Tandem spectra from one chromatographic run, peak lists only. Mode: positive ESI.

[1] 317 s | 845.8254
797.035:257 668.952:243 373.215:354 300.139:250 260.124:999 215.154:507 201.137:295 187.156:492 129.111:894 120.088:254

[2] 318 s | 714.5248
260.124:171 258.128:123 240.115:164 187.158:148 159.103:167 136.085:278 129.112:999 120.089:412 110.079:144 102.062:126

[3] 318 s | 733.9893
232.146:176 221.154:287 188.116:356 177.124:896 166.101:606 144.087:485 136.084:308 133.095:999 129.111:302 120.089:294

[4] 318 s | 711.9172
358.178:154 260.123:189 240.115:324 233.181:142 201.138:180 159.102:247 136.085:322 129.111:999 120.089:614 110.079:157

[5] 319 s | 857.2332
790.033:225 725.985:221 373.216:240 260.125:999 215.153:328 187.157:513 136.085:269 129.112:694 120.089:233 104.060:234

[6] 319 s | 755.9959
221.150:237 188.113:260 177.123:599 166.099:226 144.085:391 136.083:196 133.094:999 129.109:178 120.088:146 110.078:127

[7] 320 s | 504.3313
393.232:171 221.152:266 196.098:269 188.114:158 177.122:846 166.099:179 144.085:504 134.098:180 133.094:999 102.074:233

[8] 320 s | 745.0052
242.164:182 221.148:196 177.122:539 166.101:290 146.104:200 136.083:191 133.094:999 129.111:274 124.089:191 120.087:519

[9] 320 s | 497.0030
481.288:156 437.259:123 177.123:676 168.119:111 166.096:171 155.107:114 144.085:340 133.094:999 124.088:301 102.074:295

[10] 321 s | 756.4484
221.136:330 213.086:227 177.111:670 159.091:219 155.096:242 144.076:205 136.075:228 133.085:999 129.101:661 110.070:221

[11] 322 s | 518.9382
331.150:136 221.123:125 196.070:166 177.098:590 166.077:173 155.088:175 152.046:143 144.065:323 133.076:999 102.060:278

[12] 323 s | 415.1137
415.115:640 399.093:195 398.090:999 302.010:54 301.008:503 232.079:44 98.089:51

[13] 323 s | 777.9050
260.086:560 187.130:453 177.098:690 166.076:659 149.062:465 144.066:366 136.066:880 133.075:667 129.092:999 102.048:357

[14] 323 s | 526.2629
481.228:204 221.120:201 188.088:179 177.098:924 166.076:341 146.082:298 144.066:430 133.075:999 124.070:278 102.060:377

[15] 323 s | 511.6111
481.228:173 185.036:189 177.097:911 146.083:443 133.099:177 133.075:999 129.091:170 124.071:583 120.069:583 102.059:397

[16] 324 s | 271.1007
240.061:112 225.040:81 207.084:40 200.015:45 199.022:175 198.019:999 162.021:63

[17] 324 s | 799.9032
221.117:358 177.095:592 166.072:698 144.063:660 136.063:999 133.073:819 129.090:645 120.069:942 110.061:438 104.043:351

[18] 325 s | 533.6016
221.117:361 199.105:207 177.095:554 166.073:172 155.083:217 146.081:235 144.062:342 133.073:999 124.069:236 102.058:348

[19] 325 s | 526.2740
481.212:130 178.098:120 177.095:750 155.086:147 146.078:198 144.062:321 134.076:140 133.073:999 124.069:424 102.057:415

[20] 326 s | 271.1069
240.067:101 225.043:74 200.019:54 199.026:152 198.023:999 162.025:65 154.054:49

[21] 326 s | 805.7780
312.134:132 251.085:169 226.139:170 186.110:136 169.121:230 159.080:479 136.066:999 130.056:284 129.093:403 110.064:157

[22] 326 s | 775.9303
312.132:170 251.086:146 201.109:168 186.110:120 169.121:193 159.080:492 136.066:999 130.055:237 129.092:396 110.063:271

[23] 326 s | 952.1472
312.133:197 251.083:183 226.138:186 201.109:227 186.109:211 169.121:288 159.080:492 136.066:999 129.092:468 110.062:219

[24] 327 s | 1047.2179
661.306:208 625.285:215 258.090:282 226.140:218 215.126:215 201.108:314 169.121:281 159.081:683 136.066:999 129.093:511

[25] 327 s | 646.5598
622.280:424 446.250:652 365.184:384 248.154:722 209.097:360 147.108:360 136.073:999 129.099:358 120.078:657 110.068:716

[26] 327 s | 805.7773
312.148:166 251.096:162 226.149:136 197.123:144 169.129:201 159.087:530 136.072:999 130.062:200 129.099:501 110.068:167

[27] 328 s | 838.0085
251.096:146 226.150:175 201.118:136 186.119:139 169.129:221 159.087:482 136.072:999 130.061:169 129.099:363 110.068:256

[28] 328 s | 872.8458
312.148:221 226.150:186 201.118:172 186.118:166 169.130:239 159.088:487 136.072:999 130.062:202 129.099:456 110.069:178

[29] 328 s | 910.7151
312.147:209 226.150:177 201.118:290 186.119:178 169.128:275 159.088:624 136.072:999 130.062:219 129.099:430 110.069:218

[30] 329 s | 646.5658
622.285:359 446.254:547 266.120:269 248.157:393 209.099:289 136.074:999 130.084:284 129.100:351 120.079:522 110.070:769

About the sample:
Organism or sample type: Homo sapiens
Mass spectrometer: maXis
Method: aqueous extract, maXis
Material: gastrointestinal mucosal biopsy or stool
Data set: Human dataset
